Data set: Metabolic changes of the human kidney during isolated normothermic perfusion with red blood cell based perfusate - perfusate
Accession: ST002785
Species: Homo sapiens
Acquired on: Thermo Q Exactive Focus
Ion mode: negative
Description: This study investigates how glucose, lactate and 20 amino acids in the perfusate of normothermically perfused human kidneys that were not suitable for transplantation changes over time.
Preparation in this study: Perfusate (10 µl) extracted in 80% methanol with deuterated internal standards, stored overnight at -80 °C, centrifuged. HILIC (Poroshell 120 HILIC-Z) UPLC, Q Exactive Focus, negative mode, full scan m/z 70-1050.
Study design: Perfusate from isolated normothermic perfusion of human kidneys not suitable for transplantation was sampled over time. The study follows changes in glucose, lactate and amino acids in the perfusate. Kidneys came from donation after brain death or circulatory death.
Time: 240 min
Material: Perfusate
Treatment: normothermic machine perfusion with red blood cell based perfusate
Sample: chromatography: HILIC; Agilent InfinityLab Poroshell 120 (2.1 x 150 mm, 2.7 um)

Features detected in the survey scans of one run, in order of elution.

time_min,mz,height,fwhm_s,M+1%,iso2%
11.67,87.045,8.9e4,3,-,-
11.67,96.960,1.3e5,2,-,-
11.67,504.994,1.1e5,3,-,-
11.68,294.890,1.0e5,4,-,-
11.69,212.912,1.6e5,6,-,-
11.69,388.877,1.1e5,5,-,-
11.69,908.349,1.0e5,3,-,-
11.69,534.070,8.6e4,3,-,-
11.69,366.982,1.5e5,13,-,-
11.69,200.119,1.3e5,2,-,-
11.69,79.966,6.4e4,3,-,-
11.70,534.871,2.0e5,5,-,-
11.70,118.999,9.0e4,5,-,-
11.70,173.281,1.6e5,4,-,-
11.71,351.103,2.1e5,3,-,-
11.71,935.892,1.9e5,7,-,-
11.71,813.964,1.4e5,8,-,-
11.71,202.987,1.2e5,3,-,-
11.71,585.973,7.7e4,3,-,-
11.71,272.887,2.1e5,27,-,-
11.71,584.799,1.3e5,3,-,-
11.72,149.009,1.8e5,10,-,-
11.72,360.949,1.1e5,5,-,-
11.72,86.975,2.5e5,9,-,-
11.72,626.838,2.2e5,8,-,-
11.72,130.087,1.2e5,4,-,-
11.73,205.035,2.3e5,15,-,-
11.73,450.845,1.5e5,6,-,-
11.73,467.362,1.1e5,2,-,-
11.74,584.976,1.4e5,18,-,-
11.74,624.860,1.3e5,6,-,-
11.74,640.003,2.0e5,4,-,-
11.74,802.798,1.9e5,12,-,-
11.74,284.267,1.3e5,3,-,-
11.74,974.274,1.2e5,13,-,-
11.75,714.818,2.5e5,8,-,-
11.75,199.957,2.2e5,14,-,-
11.75,393.877,2.2e5,18,-,-
11.75,642.824,2.1e5,5,-,-
11.75,820.371,1.7e5,8,-,-
11.75,105.019,1.5e5,37,-,-
11.75,732.391,1.1e5,3,-,-
11.75,467.047,2.3e5,13,-,-
11.75,176.655,2.0e5,3,-,-
11.75,93.981,1.9e5,3,-,-
11.75,103.040,1.3e5,3,-,-
11.76,615.367,1.5e5,8,-,-
11.76,79.966,1.1e5,6,-,-
11.76,360.949,1.2e5,4,-,-
11.77,76.978,1.2e5,15,-,-
11.77,121.039,2.2e5,198,-,-
11.77,819.871,1.9e5,10,-,-
11.78,466.863,2.5e5,7,-,-
11.78,703.348,2.3e5,9,-,-
11.78,234.975,1.9e5,20,-,-
11.78,176.183,1.8e5,5,-,-
11.78,412.847,1.6e5,4,-,-
11.79,332.083,1.7e5,7,-,-
11.79,348.865,1.6e5,3,-,-
11.79,568.840,2.5e5,12,-,-
11.79,636.822,1.4e5,5,-,-
11.80,879.807,2.2e5,11,-,-
11.80,584.799,1.5e5,4,-,-
11.80,70.419,1.3e5,14,-,-
11.80,130.087,1.1e5,3,-,-
11.80,117.019,1.0e5,11,-,-
11.81,731.892,2.2e5,4,53,-
11.81,730.806,1.2e5,2,-,-
11.82,357.910,2.1e5,11,-,-
11.82,548.844,1.9e5,8,-,-
11.83,879.308,1.6e5,9,-,-
11.83,329.029,1.1e5,11,-,-
11.84,133.014,2.2e5,25,-,-
11.84,412.847,1.6e5,10,-,-
11.84,117.004,1.3e5,28,-,-
11.84,350.049,1.2e5,6,-,-
11.84,534.870,2.2e5,8,-,-
11.84,570.800,2.0e5,8,-,-
11.84,116.071,9.9e4,13,-,-
11.84,348.865,9.7e4,2,-,-
11.85,324.936,1.2e5,5,-,-
11.86,217.002,1.6e5,30,-,-
11.86,801.816,1.2e5,4,-,-
11.86,348.105,1.7e5,4,-,-
11.86,394.872,1.2e5,7,-,-
11.86,79.966,7.5e4,5,-,-
11.87,174.899,2.2e5,2,-,-
11.87,118.999,7.7e4,4,-,-
11.87,180.900,1.8e5,10,-,-
11.88,450.845,1.5e5,11,-,-
11.88,268.938,1.2e5,7,-,-
11.88,252.944,1.3e5,16,-,-
11.88,320.062,1.2e5,4,-,-
11.88,813.963,8.7e4,2,-,-
11.89,195.935,2.3e5,12,-,-
11.89,313.355,1.0e5,4,-,-
11.89,186.929,1.8e5,6,-,-
11.89,176.655,1.4e5,7,-,-
11.90,143.071,8.3e4,4,-,-
11.91,164.011,1.6e5,7,-,-
